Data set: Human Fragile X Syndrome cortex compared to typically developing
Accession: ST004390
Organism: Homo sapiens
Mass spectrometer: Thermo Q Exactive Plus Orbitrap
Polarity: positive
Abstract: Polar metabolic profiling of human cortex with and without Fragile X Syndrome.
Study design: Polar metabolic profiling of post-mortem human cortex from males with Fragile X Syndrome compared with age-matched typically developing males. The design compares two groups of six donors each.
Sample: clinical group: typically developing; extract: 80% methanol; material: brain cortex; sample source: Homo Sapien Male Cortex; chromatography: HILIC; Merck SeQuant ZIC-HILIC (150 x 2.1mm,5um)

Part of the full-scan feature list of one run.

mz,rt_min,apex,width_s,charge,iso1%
149.071,2.48,5.6e4,22,-,-
251.200,2.48,4.1e4,10,-,-
251.070,2.48,3.6e4,9,-,-
168.123,2.50,1.5e5,26,-,-
286.958,2.50,8.1e4,48,-,-
364.150,2.50,4.2e4,19,-,-
133.032,2.52,3.0e5,55,-,-
318.166,2.52,5.8e4,43,-,-
150.091,2.52,4.1e4,12,-,-
140.082,2.52,3.7e4,10,-,-
120.066,2.52,3.7e4,22,-,-
103.956,2.55,6.8e5,6,-,-
146.063,2.55,5.1e5,49,-,-
105.954,2.55,3.3e5,9,-,-
89.060,2.55,3.0e5,44,-,-
98.060,2.55,2.4e5,48,-,-
409.271,2.55,1.1e5,33,-,-
179.118,2.55,9.1e4,32,-,-
393.297,2.55,8.3e4,29,-,-
141.102,2.55,5.1e4,38,-,-
199.169,2.55,4.9e4,19,-,-
297.242,2.55,4.6e4,33,-,-
663.453,2.55,3.8e4,23,-,-
216.123,2.55,3.3e4,10,-,-
104.053,2.57,4.1e5,55,-,-
169.097,2.57,1.1e5,32,-,-
214.050,2.57,9.2e4,48,-,-
134.060,2.57,5.7e4,22,-,-
428.275,2.57,5.6e4,28,-,-
209.107,2.57,5.2e4,17,-,-
404.142,2.60,9.6e4,72,-,-
310.176,2.60,6.0e4,59,-,-
253.128,2.60,4.8e4,23,-,-
213.160,2.65,1.2e5,139,-,-
298.347,2.65,4.4e4,17,-,-
181.072,2.67,2.9e5,23,-,-
132.044,2.67,1.0e5,15,-,-
558.560,2.69,3.0e5,10,1,40
206.139,2.69,2.6e5,32,-,-
183.113,2.69,2.5e5,39,-,-
